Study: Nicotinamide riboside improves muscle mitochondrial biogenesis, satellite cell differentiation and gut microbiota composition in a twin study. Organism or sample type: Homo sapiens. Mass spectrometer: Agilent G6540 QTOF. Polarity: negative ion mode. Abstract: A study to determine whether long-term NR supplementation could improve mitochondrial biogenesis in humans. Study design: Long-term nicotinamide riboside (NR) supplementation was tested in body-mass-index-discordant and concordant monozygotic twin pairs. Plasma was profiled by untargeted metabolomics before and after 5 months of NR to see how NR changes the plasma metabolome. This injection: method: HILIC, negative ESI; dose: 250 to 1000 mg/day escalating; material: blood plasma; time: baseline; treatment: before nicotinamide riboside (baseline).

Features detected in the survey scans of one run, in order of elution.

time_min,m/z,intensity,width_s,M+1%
7.23,294.988,8.7e2,6,-
7.23,379.000,8.6e2,19,-
7.23,368.990,8.2e2,26,-
7.23,697.010,7.9e2,21,-
7.24,374.992,8.9e2,4,-
7.24,483.001,8.1e2,9,-
7.24,512.996,7.9e2,26,-
7.25,350.994,1.0e3,9,-
7.25,642.998,8.3e2,5,-
7.25,743.006,7.9e2,5,-
7.26,738.994,7.6e2,11,-
7.27,508.992,8.2e2,10,-
7.27,617.003,7.9e2,14,-
7.27,603.002,7.7e2,10,-
7.28,564.995,9.2e2,6,-
7.28,599.002,8.2e2,56,-
7.29,519.002,1.0e3,9,-
7.29,422.993,7.7e2,6,-
7.30,244.987,1.0e3,39,-
7.30,338.990,9.1e2,6,-
7.30,458.993,7.6e2,21,-
7.31,647.001,9.6e2,18,-
7.33,440.999,9.7e2,8,-
7.33,554.997,7.5e2,11,-
7.35,390.999,9.2e2,11,-
7.35,683.003,9.1e2,12,-
7.35,304.993,8.3e2,11,-
7.35,577.007,7.9e2,9,-
7.36,294.984,9.9e2,7,-
7.36,268.987,8.7e2,15,-
7.36,438.995,8.4e2,4,-
7.36,552.999,8.2e2,14,-
7.36,389.001,7.5e2,7,-
7.37,500.992,8.5e2,28,-
7.37,392.988,8.1e2,15,-
7.37,534.995,7.5e2,17,-
7.38,344.989,7.9e2,5,-
7.39,733.004,8.1e2,35,-
7.39,482.995,7.5e2,81,-
7.40,338.994,7.6e2,7,-
7.41,615.001,7.6e2,17,-
7.42,384.995,1.0e3,14,-
7.42,711.001,7.5e2,7,-
7.43,314.993,8.7e2,15,-
7.43,547.001,8.5e2,29,-
7.43,510.998,8.4e2,16,-
7.43,532.994,8.2e2,10,-
7.43,452.999,8.0e2,7,-
7.45,478.998,8.8e2,9,-
7.45,490.994,7.7e2,18,-
7.45,544.991,7.7e2,16,-
7.46,376.988,1.0e3,33,-
7.46,488.994,8.1e2,31,-
7.47,406.998,1.1e3,15,-
7.47,656.998,8.5e2,12,-
7.47,274.993,8.2e2,5,-
7.47,473.004,8.0e2,6,-
7.48,554.996,7.8e2,7,-
7.49,386.990,7.8e2,18,-
7.50,352.998,7.6e2,6,-
7.52,374.989,1.1e3,12,-
7.52,484.991,8.0e2,9,-
7.52,354.996,7.6e2,7,-
7.53,548.998,8.4e2,16,-
7.54,631.000,7.6e2,4,-
7.55,158.979,1.1e3,7,-
7.55,450.997,8.3e2,34,-
7.55,396.993,7.8e2,12,-
7.55,382.993,7.8e2,12,-
7.56,160.842,9.7e2,9,-
7.56,272.959,8.0e2,2,-
7.56,452.999,7.8e2,2,-
7.58,503.002,9.0e2,5,-
7.59,162.839,9.4e2,6,-
7.61,440.997,9.5e2,6,-
7.61,374.992,9.0e2,5,-
7.61,606.991,8.7e2,6,-
7.62,356.996,1.0e3,37,-
7.62,408.992,1.0e3,50,-
7.62,340.990,7.7e2,9,-
7.63,300.993,9.6e2,22,-
7.63,370.993,8.1e2,13,-
7.63,588.994,8.0e2,4,-
7.63,442.998,7.9e2,6,-
7.64,294.986,9.3e2,4,-
7.65,416.994,8.3e2,13,-
7.66,308.998,9.3e2,64,-
7.67,318.990,9.7e2,5,-
7.67,499.001,7.7e2,12,-
7.68,374.989,1.0e3,13,-
7.68,418.996,9.8e2,21,-
7.68,636.993,8.4e2,5,-
7.68,564.996,8.2e2,4,-
7.68,314.994,7.7e2,16,-
7.69,490.996,8.4e2,19,-
7.70,384.994,8.8e2,5,-
7.71,322.995,9.2e2,26,-
7.71,557.001,7.7e2,15,-
7.72,294.982,7.9e2,7,-
7.73,522.996,9.7e2,24,-
